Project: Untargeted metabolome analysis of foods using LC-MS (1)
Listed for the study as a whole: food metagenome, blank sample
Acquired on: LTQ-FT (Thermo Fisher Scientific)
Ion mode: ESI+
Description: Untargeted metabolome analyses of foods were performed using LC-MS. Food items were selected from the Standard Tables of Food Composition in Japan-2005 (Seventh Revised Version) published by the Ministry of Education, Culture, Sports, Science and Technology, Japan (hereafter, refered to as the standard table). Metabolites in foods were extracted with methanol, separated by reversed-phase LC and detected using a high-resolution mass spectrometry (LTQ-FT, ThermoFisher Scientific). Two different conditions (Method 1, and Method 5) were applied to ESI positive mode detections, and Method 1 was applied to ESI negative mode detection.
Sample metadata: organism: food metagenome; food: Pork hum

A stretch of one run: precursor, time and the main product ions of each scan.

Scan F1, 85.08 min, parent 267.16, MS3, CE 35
97.19:9 111.11:100 137.47:42

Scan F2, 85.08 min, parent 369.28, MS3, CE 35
108.96:3 110.88:3 121.08:1 123.01:3 150.80:1 166.98:2 179.40:6 249.03:6 266.66:8 267.26:100 285.37:2

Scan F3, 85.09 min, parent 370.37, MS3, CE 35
110.05:8 138.15:12 139.89:19 165.35:4 188.71:8 232.07:5 250.39:5 267.22:21 268.11:100 271.89:5 286.43:28

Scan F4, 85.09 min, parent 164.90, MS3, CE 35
64.25:2 69.05:3 82.88:2 128.99:38 146.93:100

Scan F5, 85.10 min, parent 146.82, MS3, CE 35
68.87:100 110.97:11

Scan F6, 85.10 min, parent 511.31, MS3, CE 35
164.25:30 191.10:32 201.30:13 209.94:57 215.10:43 216.24:16 228.38:18 271.64:14 295.46:17 296.40:89 314.60:7 372.86:20 384.55:24 397.44:10 468.26:100

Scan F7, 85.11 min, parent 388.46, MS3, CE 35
122.04:21 129.28:20 129.99:34 136.26:11 142.10:12 145.02:27 146.14:49 147.25:9 159.12:23 162.33:39 168.20:25 169.12:20 175.22:12 187.01:17 189.20:34 200.03:47 202.21:100 211.22:21 228.09:47 229.42:50 242.31:44 256.31:14 257.22:13 266.31:9 267.91:31 271.12:23 272.18:14 286.16:34 296.58:30 297.41:15 298.14:20 314.34:40 322.92:15 333.20:10 352.44:83

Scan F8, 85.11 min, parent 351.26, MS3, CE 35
111.11:1 135.28:4 147.14:2 161.27:2 171.05:2 177.33:4 179.10:1 181.17:3 207.10:2 211.03:2 215.17:2 241.24:3 259.00:3 277.32:100 295.29:16 323.21:1 333.28:5

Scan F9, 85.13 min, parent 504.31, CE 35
271.20:2 289.29:4 332.30:1 363.37:57 443.25:6 486.32:100

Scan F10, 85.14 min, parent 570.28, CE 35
168.97:2 170.83:2 173.17:1 181.17:2 183.16:1 193.13:2 223.31:5 227.08:1 236.93:2 241.40:1 242.33:1 267.48:1 269.61:2 311.40:6 330.10:1 343.22:2 385.40:28 388.55:3 397.53:4 398.32:1 422.44:2 455.43:1 465.19:4 477.90:2 483.35:2 497.11:3 503.86:2 504.80:4 508.43:2 524.41:1 528.69:2 534.54:2 552.24:100

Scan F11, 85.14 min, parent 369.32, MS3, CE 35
110.99:1 123.24:4 125.07:3 137.15:8 178.90:5 249.06:12 267.14:100 285.47:4

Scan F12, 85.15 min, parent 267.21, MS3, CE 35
97.13:42 249.37:100

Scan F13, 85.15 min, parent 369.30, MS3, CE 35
110.86:2 122.81:2 161.23:2 165.05:2 166.80:1 249.08:4 267.07:100 285.16:6

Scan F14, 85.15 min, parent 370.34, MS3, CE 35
137.86:9 153.03:13 153.96:33 262.48:13 267.20:35 268.21:100

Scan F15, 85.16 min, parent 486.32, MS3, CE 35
173.43:10 175.08:14 220.09:10 227.08:5 233.44:3 261.32:23 271.36:38 287.45:8 289.33:100 316.37:4 345.20:17 421.91:12 443.11:42

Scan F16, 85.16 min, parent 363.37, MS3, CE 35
121.00:7 131.12:9 132.91:7 135.07:42 136.87:1 138.84:3 144.90:8 148.95:4 157.27:8 159.12:19 161.14:23 171.20:5 173.18:16 175.04:10 178.95:2 187.09:17 189.19:7 190.88:26 201.35:3 203.20:1 205.26:22 211.50:5 213.47:2 215.31:16 229.13:4 239.51:5 255.10:3 261.18:6 263.39:2 271.27:100 273.11:3 289.30:25 305.33:1 315.53:7 327.15:12 345.24:8

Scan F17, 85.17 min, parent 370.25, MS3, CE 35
117.18:13 137.21:16 137.81:18 151.94:19 244.47:5 250.01:30 266.39:26 267.16:84 267.92:100 359.39:7

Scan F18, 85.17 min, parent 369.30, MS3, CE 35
192.16:17 233.12:13 248.93:16 267.31:100

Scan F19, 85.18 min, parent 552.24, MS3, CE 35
160.97:8 178.09:3 202.94:4 223.32:23 225.25:10 227.38:3 238.24:2 241.68:15 251.47:31 283.11:9 293.03:31 311.25:100 344.99:5 370.29:6 385.48:12 465.32:40 478.31:7 495.78:4 506.61:18 524.36:4 534.52:12

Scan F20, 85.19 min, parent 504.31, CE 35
271.34:3 289.31:4 363.38:66 443.33:3 486.28:100

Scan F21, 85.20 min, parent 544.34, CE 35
183.98:79 392.39:2 479.56:1 526.40:100

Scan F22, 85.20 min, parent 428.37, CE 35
143.98:1 193.98:1 238.93:1 249.24:1 266.94:7 268.11:32 286.13:3 349.24:2 365.35:1 369.21:14 370.37:100 371.33:27 394.23:2 398.84:2 413.15:1

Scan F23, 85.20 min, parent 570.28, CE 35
175.18:2 193.46:1 199.08:3 255.34:6 293.30:2 306.97:2 311.38:15 357.23:2 385.25:10 398.68:4 462.18:3 465.53:4 466.30:3 483.97:5 516.92:3 528.98:8 535.16:1 551.57:1 552.19:100

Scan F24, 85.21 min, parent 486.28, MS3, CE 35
150.90:3 159.03:2 172.98:3 189.22:4 198.13:7 209.51:1 219.28:5 271.36:41 285.18:1 289.29:100 298.91:2 317.12:4 331.16:9 332.38:43 345.25:2 363.09:3 374.24:8 388.56:10 413.28:4 425.55:9 443.27:74 468.38:11

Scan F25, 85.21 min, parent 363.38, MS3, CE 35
110.96:3 115.19:2 117.00:4 119.07:4 121.02:9 129.07:4 132.94:4 135.02:9 144.99:16 147.25:13 149.01:2 159.13:14 167.11:2 173.10:16 175.46:2 179.26:3 183.03:2 187.20:11 189.05:15 190.98:2 193.16:2 199.24:3 201.15:1 203.17:3 205.12:8 209.13:4 215.09:2 217.23:1 223.12:2 243.20:4 261.64:3 271.27:100 273.37:25 287.39:2 289.18:16 345.50:8

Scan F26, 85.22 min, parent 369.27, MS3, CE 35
123.10:3 137.04:8 150.93:1 166.73:2 170.38:3 213.19:1 248.87:14 249.52:2 267.12:100 285.27:12

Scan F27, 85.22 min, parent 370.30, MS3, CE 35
109.20:10 166.21:10 180.16:6 240.12:16 249.26:8 250.37:31 267.42:48 268.22:100 286.26:33

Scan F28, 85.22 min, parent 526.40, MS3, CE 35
179.04:19 181.04:100 200.78:4 203.36:9 235.22:19 269.42:14 464.88:4 467.46:8

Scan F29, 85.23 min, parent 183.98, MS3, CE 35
86.01:100 103.80:10 124.96:90

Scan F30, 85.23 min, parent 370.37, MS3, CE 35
110.93:3 139.83:1 167.85:7 173.02:3 249.94:13 268.12:100

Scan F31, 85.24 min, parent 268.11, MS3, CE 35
97.96:31 110.01:100

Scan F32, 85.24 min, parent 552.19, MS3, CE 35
171.09:10 181.15:10 197.60:6 199.05:6 215.14:10 223.30:2 225.21:3 227.09:18 229.07:19 239.22:14 255.03:7 267.31:15 269.03:8 278.97:2 283.20:39 293.31:33 311.44:100 352.41:5 465.39:45 506.45:2 524.52:11

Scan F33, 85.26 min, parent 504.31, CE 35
271.37:3 289.25:3 332.36:2 363.36:82 443.26:5 486.25:100

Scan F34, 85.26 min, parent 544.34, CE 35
184.04:72 257.95:1 526.40:100

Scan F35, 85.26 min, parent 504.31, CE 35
160.77:1 272.30:3 289.15:2 290.36:3 333.42:2 363.34:25 364.40:90 379.20:1 382.73:2 444.35:5 445.46:1 486.75:51 487.36:100 495.26:1

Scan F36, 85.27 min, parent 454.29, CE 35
282.73:1 293.46:2 313.27:34 363.82:2 393.15:2 418.42:2 419.14:1 436.21:100 437.02:2

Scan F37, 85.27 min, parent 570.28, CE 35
170.84:1 185.33:1 229.18:1 255.15:1 283.65:2 293.34:4 311.39:12 385.27:17 398.57:2 465.43:7 472.67:2 483.48:1 533.36:1 552.21:100 553.29:2

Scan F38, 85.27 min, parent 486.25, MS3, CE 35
139.91:4 155.07:1 161.29:4 163.20:4 172.85:2 185.33:1 191.28:14 197.90:4 202.43:3 243.41:3 245.20:5 247.60:5 261.13:8 271.32:33 285.05:6 289.32:71 297.53:8 303.06:8 315.64:7 331.05:8 332.45:59 345.28:6 347.16:2 359.07:10 360.42:8 384.83:9 388.51:5 425.73:24 443.35:100 468.51:6

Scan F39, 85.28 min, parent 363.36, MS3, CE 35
105.00:9 106.90:1 118.92:3 121.01:10 131.11:9 135.16:4 145.10:3 147.19:5 154.72:2 158.93:30 161.11:2 171.23:3 173.36:11 175.04:12 177.18:8 185.05:3 187.29:2 189.22:12 191.16:4 197.24:2 201.31:13 205.18:22 209.26:2 211.06:3 221.45:4 229.04:3 243.36:12 245.21:3 261.29:4 271.36:100 273.15:9 279.39:4 289.21:31 309.50:3 327.60:2 345.19:8

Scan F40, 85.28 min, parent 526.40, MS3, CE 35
161.32:10 171.19:5 175.06:13 181.07:100 190.10:8 199.08:28 203.17:15 269.28:32 287.49:15 439.42:16 467.41:12
